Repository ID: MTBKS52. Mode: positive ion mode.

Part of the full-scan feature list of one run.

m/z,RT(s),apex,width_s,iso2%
145.930,6,2.8e1,17,-
118.942,7,1.7e1,7,-
128.952,8,3.9e1,4,-
113.962,8,5.5e1,11,-
143.959,8,1.9e1,4,-
117.933,10,3.0e1,11,-
186.955,11,2.4e1,3,-
303.882,14,1.3e1,5,-
142.963,14,1.3e1,10,-
113.964,15,5.7e1,32,-
112.955,16,1.6e1,6,-
186.958,17,2.8e1,10,-
118.944,19,1.3e1,8,-
139.965,28,1.2e1,4,-
145.927,28,2.7e1,9,-
118.941,29,1.7e1,7,-
159.968,29,1.3e1,11,-
186.959,31,2.7e1,7,-
142.961,31,1.1e1,5,-
143.959,32,2.8e1,14,-
145.931,33,3.2e1,9,-
117.936,34,2.8e1,5,-
186.953,36,3.0e1,4,-
128.952,36,4.2e1,14,-
117.934,38,2.9e1,5,-
129.138,41,1.1e1,5,-
105.004,42,3.8e1,4,-
678.825,42,1.2e1,4,-
270.945,42,6.9e1,3,-
411.925,42,6.5e1,3,-
524.898,42,5.7e1,4,-
701.793,42,5.4e1,3,-
528.869,42,4.6e1,3,-
445.833,42,4.2e1,3,-
498.901,42,4.1e1,4,-
483.846,42,3.7e1,3,-
115.988,42,3.4e1,4,-
152.038,42,2.9e1,4,-
729.814,42,1.5e1,3,-
102.026,42,1.2e1,3,-
336.918,42,1.1e1,3,-
269.947,43,6.4e1,4,-
555.848,43,6.2e1,4,-
327.892,43,4.6e1,3,-
386.911,43,4.4e1,3,-
442.872,43,3.9e1,3,-
265.933,43,3.3e1,4,-
110.263,43,3.1e1,3,-
900.772,43,2.7e1,3,-
754.848,43,2.5e1,4,-
233.923,43,2.5e1,3,-
130.016,43,2.1e1,5,-
127.025,43,1.7e1,3,-
872.759,43,1.6e1,2,-
153.950,43,1.5e1,4,-
110.309,43,1.4e1,2,-
215.911,43,6.2e1,4,-
412.921,43,5.4e1,4,-
117.944,43,4.6e1,3,-
123.040,43,2.8e1,3,-
105.962,43,2.0e1,4,-
244.866,44,6.0e1,4,-
151.950,44,2.2e1,3,-
245.862,44,1.6e1,3,-
157.030,44,1.6e1,4,-
678.698,46,6.6e1,3,-
1368.358,47,7.4e1,2,-
1284.400,47,6.7e1,3,-
1081.485,47,6.1e1,2,-
1452.317,47,5.5e1,2,-
950.544,47,5.3e1,3,-
1536.281,47,5.0e1,3,-
1268.411,47,4.6e1,2,-
698.665,47,3.7e1,3,-
1040.491,47,6.4e1,3,-
1202.418,47,5.9e1,2,-
1210.381,47,5.8e1,2,-
762.652,47,5.7e1,4,-
1336.360,47,5.4e1,3,-
1083.482,47,5.3e1,2,-
720.600,47,4.5e1,3,-
1293.369,47,4.4e1,3,-
949.539,47,3.9e1,4,-
1089.471,47,3.7e1,2,-
947.542,48,6.3e1,3,-
1034.504,48,6.1e1,4,-
210.882,48,5.1e1,3,-
1382.319,48,4.1e1,2,-
1091.464,48,3.9e1,2,-
448.748,48,7.5e1,4,-
486.703,49,4.9e1,3,-
133.059,50,6.7e1,2,-
116.037,50,4.4e1,2,-
176.889,50,4.3e1,3,-
120.067,51,4.6e1,4,-
177.059,52,4.9e1,2,-
109.027,52,1.7e1,3,-
130.965,52,1.3e1,5,-
118.085,52,6.7e1,3,-
127.039,52,4.5e1,3,-
145.044,52,1.5e1,4,-
203.052,53,3.7e1,4,-
252.972,53,3.3e1,3,-
247.057,53,2.8e1,3,-
159.050,54,6.6e1,3,-
197.007,54,5.9e1,3,-
134.044,56,6.1e1,6,-
527.149,56,7.1e1,3,-
109.028,56,4.4e1,3,-
115.037,56,4.3e1,3,-
541.128,57,6.9e1,3,-
366.109,57,6.8e1,4,-
441.094,57,6.8e1,3,-
883.243,57,5.4e1,2,-
712.688,57,4.6e1,2,-
128.043,57,3.8e1,3,-
204.086,57,3.8e1,5,-
189.038,57,3.2e1,3,-
525.654,57,2.8e1,3,-
133.059,57,2.7e1,3,-
143.033,57,2.6e1,4,-
184.072,57,1.9e1,6,-
101.022,57,1.8e1,4,-
136.061,57,5.9e1,2,-
428.038,57,3.4e1,2,-
836.121,58,5.7e1,4,-
275.985,58,5.2e1,5,-
725.183,58,4.9e1,2,-
146.091,58,4.1e1,2,-
673.166,58,3.4e1,4,-
397.038,58,3.2e1,5,-
337.081,58,4.4e1,4,-
385.075,58,2.7e1,4,-
487.051,58,2.3e1,3,-
294.001,58,2.0e1,4,-
247.038,59,6.6e1,11,-
265.013,59,4.7e1,5,-
531.063,59,4.2e1,3,-
843.161,60,1.8e1,3,-
463.048,60,2.2e1,5,-
493.999,60,2.2e1,5,-
533.046,60,1.8e1,4,-
530.052,60,1.8e1,3,-
544.121,60,1.8e1,3,-
739.147,61,1.4e1,3,-
495.013,61,3.9e1,4,-
531.055,61,3.5e1,5,-
189.039,61,2.2e1,5,-
231.972,61,1.7e1,4,-
486.016,61,1.4e1,5,-
113.965,62,1.7e1,4,-
138.052,62,2.9e1,3,-
147.073,62,2.5e1,4,-
157.011,63,3.4e1,4,-
138.055,63,1.8e1,3,-
143.033,64,1.2e1,7,-
185.006,65,3.4e1,6,-
147.078,65,2.2e1,3,-
324.961,65,1.7e1,5,-
543.131,66,5.5e1,5,-
321.964,66,3.9e1,3,-
264.021,66,2.4e1,7,-
138.052,66,2.1e1,8,-
230.989,66,1.9e1,4,-
322.963,67,4.9e1,3,-
229.964,67,2.1e1,4,-
333.960,67,1.5e1,5,-
115.037,67,2.3e1,11,-
127.039,67,2.0e1,7,-
315.917,67,1.2e1,3,-
231.962,67,1.2e1,5,-
148.058,68,4.2e1,9,-
157.015,68,3.5e1,6,-
177.955,68,1.1e1,5,-
145.959,69,1.2e1,2,-
362.995,70,4.8e1,3,-
325.034,71,3.3e1,4,-
128.951,71,2.6e1,3,-
334.973,71,1.3e1,5,-
147.071,72,1.8e1,8,-
102.056,73,1.1e1,4,-
189.040,74,2.3e1,12,-
117.937,74,1.2e1,2,-
128.950,75,3.1e1,4,-
130.968,75,1.9e1,4,-
365.094,75,2.1e1,5,-
152.054,76,3.3e1,5,-
157.007,76,2.0e1,6,-
163.095,76,1.4e1,8,-
169.001,76,1.4e1,3,-
114.973,77,1.5e1,6,-
217.945,77,1.4e1,6,-
145.969,78,2.1e1,6,-
259.956,78,1.5e1,6,-
308.094,78,4.2e1,3,-
115.042,78,2.3e1,5,-
101.021,78,2.2e1,4,-
146.091,79,7.0e1,3,-
161.089,79,6.0e1,3,-
136.059,79,4.5e1,3,-
115.038,79,2.1e1,4,-
365.099,79,1.9e1,5,-
364.065,80,6.2e1,5,-
158.958,80,3.7e1,7,-
158.961,81,3.4e1,13,-
113.962,81,2.9e1,26,-
104.108,81,3.1e1,9,-
222.061,82,1.9e1,5,-
127.040,83,1.7e1,11,-
115.038,84,1.4e1,10,-
143.957,84,1.5e1,5,-
152.058,85,1.3e1,5,-
104.054,86,4.2e1,4,-
189.039,86,2.3e1,5,-
145.010,86,1.1e1,3,-
261.053,86,1.1e1,4,-
104.051,88,2.2e1,2,-
454.972,88,1.3e1,6,-
213.952,88,1.1e1,3,-
125.022,89,6.7e1,4,-
405.980,89,6.6e1,4,-
143.033,89,6.5e1,4,-
123.002,89,3.0e1,4,-
514.117,89,1.2e1,3,-
141.015,89,6.0e1,3,-
247.124,89,5.5e1,2,-
175.021,90,6.9e1,4,-
222.057,90,6.1e1,5,-
189.120,90,3.8e1,3,-
568.136,90,3.3e1,4,-
435.969,90,2.9e1,3,-
230.992,90,7.3e1,4,-
406.141,90,4.6e1,3,-
140.006,90,2.9e1,4,-
256.125,90,2.8e1,2,-
187.108,90,2.6e1,5,-
323.083,90,2.3e1,4,-
436.976,90,1.8e1,4,-
201.954,91,3.8e1,6,-
263.957,92,3.7e1,5,-
289.982,92,1.1e1,4,-
346.119,92,2.1e1,5,-
360.135,94,1.7e1,4,-
141.957,95,4.8e1,4,-
256.127,95,3.4e1,4,-
128.952,95,3.2e1,11,-
113.965,95,2.9e1,15,-
114.974,95,1.3e1,6,-
130.967,96,3.3e1,6,-
170.078,96,1.6e1,7,-
228.965,97,3.4e1,4,-
143.950,98,1.5e1,3,-
141.956,98,5.4e1,6,-
211.965,99,1.3e1,4,-
124.050,100,1.9e1,6,-
114.969,101,1.2e1,10,-
127.036,102,1.1e1,5,-
145.930,103,1.9e1,5,-
141.958,105,6.3e1,12,-
129.018,106,1.1e1,6,-
104.106,107,1.3e1,7,-
514.121,109,5.3e1,3,-
128.950,109,3.4e1,9,-
385.079,109,2.5e1,4,-
696.067,109,1.6e1,3,-
643.165,109,6.5e1,4,-
185.003,109,2.1e1,3,-
337.086,109,1.1e1,4,-
130.966,110,3.2e1,10,-
115.039,111,1.3e1,3,-
147.043,113,7.2e1,3,-
130.049,113,6.8e1,4,-
166.059,113,5.0e1,4,-
119.049,113,4.7e1,4,-
298.566,113,3.1e1,3,-
275.564,113,2.4e1,6,-
360.995,113,1.8e1,6,-
666.055,113,4.3e1,4,-
538.120,113,4.1e1,4,-
290.974,113,3.0e1,4,-
152.054,114,4.4e1,3,-
217.950,114,4.2e1,4,-
213.977,114,2.5e1,3,-
269.558,114,1.6e1,3,-
141.955,115,3.7e1,5,-
219.051,116,1.5e1,3,-
142.044,116,1.3e1,3,-
169.009,116,4.4e1,3,-
170.043,116,2.2e1,4,-
128.949,117,3.1e1,8,-
121.063,119,1.6e1,2,-
114.971,119,1.1e1,6,-
128.954,121,3.8e1,5,-
649.203,121,2.0e1,3,-
186.952,121,1.9e1,5,-
114.966,122,1.1e1,10,-
133.105,122,6.0e1,4,-
322.082,122,1.1e1,5,-
152.052,123,6.9e1,4,-
116.068,123,3.1e1,4,-
152.056,123,7.5e1,3,-
186.076,124,1.5e1,4,-
111.017,125,1.3e1,7,-
241.155,126,2.4e1,6,-
141.958,127,5.4e1,26,-
346.115,127,6.2e1,4,-
130.963,127,3.7e1,7,-
114.972,127,1.1e1,5,-
156.023,128,1.4e1,4,-
117.933,128,1.2e1,4,-
478.107,130,3.3e1,4,-
261.142,131,4.6e1,3,-
145.049,131,1.2e1,5,-
114.966,131,1.1e1,3,-
568.131,132,4.9e1,4,-
145.928,134,1.6e1,7,-
202.950,135,1.1e1,4,-
491.165,136,1.5e1,3,-
275.102,136,1.1e1,4,-
112.958,137,1.1e1,4,-
253.123,138,1.1e1,3,-
538.115,139,4.7e1,3,-
186.958,141,2.8e1,7,-
283.130,141,3.1e1,3,-
114.973,143,2.1e1,7,-
128.952,144,4.8e1,17,-
328.188,146,2.7e1,3,-
121.079,146,1.2e1,4,-
114.973,148,1.2e1,4,-
130.966,148,5.1e1,43,-
111.018,149,1.9e1,14,-
169.977,149,1.4e1,3,-
128.950,149,4.8e1,8,-
157.999,150,1.3e1,5,-
215.132,151,1.2e1,8,-
322.208,153,1.3e1,4,-
149.055,153,4.1e1,3,-
103.054,153,3.0e1,4,-
482.193,154,1.2e1,5,-
159.960,156,1.2e1,4,-
130.962,156,5.5e1,4,-
128.949,156,4.4e1,10,-
186.954,157,2.5e1,7,-
114.072,157,1.4e1,5,-
111.018,157,1.9e1,9,-
169.044,158,2.2e1,4,-
114.971,158,1.8e1,6,-
384.109,159,4.7e1,2,-
369.995,159,5.6e1,3,-
155.032,159,3.3e1,2,-
171.065,160,2.0e1,3,-
117.930,161,1.5e1,5,-
111.983,163,1.1e1,6,-
128.952,164,4.6e1,4,-
290.167,164,1.2e1,4,-
115.963,164,1.1e1,5,-
281.149,164,2.2e1,5,-
260.162,167,2.0e1,3,-
243.129,167,1.2e1,4,-
259.042,168,4.4e1,3,-
159.960,168,1.2e1,8,-
111.018,169,2.2e1,9,-
145.923,169,1.6e1,6,-
130.967,170,4.8e1,8,-
114.972,170,1.6e1,5,-
111.983,170,1.3e1,4,-
259.043,171,6.3e1,4,-
128.949,174,4.9e1,12,-
231.166,175,3.4e1,3,-
111.978,175,1.1e1,6,-
335.108,177,2.5e1,4,-
328.191,177,1.9e1,3,-
235.054,179,2.0e1,3,-
141.957,180,4.7e1,4,-
112.955,180,1.7e1,3,-
186.958,180,2.9e1,5,-
111.018,181,2.5e1,9,-
115.962,181,1.1e1,7,-
501.116,184,6.4e1,3,-
145.927,184,1.4e1,10,-
111.985,185,1.4e1,9,-
141.956,186,3.2e1,3,-
235.145,186,6.5e1,4,-
229.155,187,4.9e1,4,-
157.081,188,7.0e1,2,-
135.097,188,2.3e1,3,-
128.952,188,4.7e1,9,-
158.001,189,1.5e1,5,-
186.958,191,3.3e1,7,-
146.058,192,2.8e1,2,-
159.089,192,1.3e1,5,-
192.063,193,2.6e1,3,-
406.129,194,5.7e1,3,-
267.130,194,1.6e1,4,-
484.046,194,1.2e1,3,-
307.165,194,5.4e1,4,-
249.075,194,2.8e1,4,-
308.160,194,1.3e1,4,-
111.980,195,1.3e1,4,-
130.963,196,4.4e1,5,-
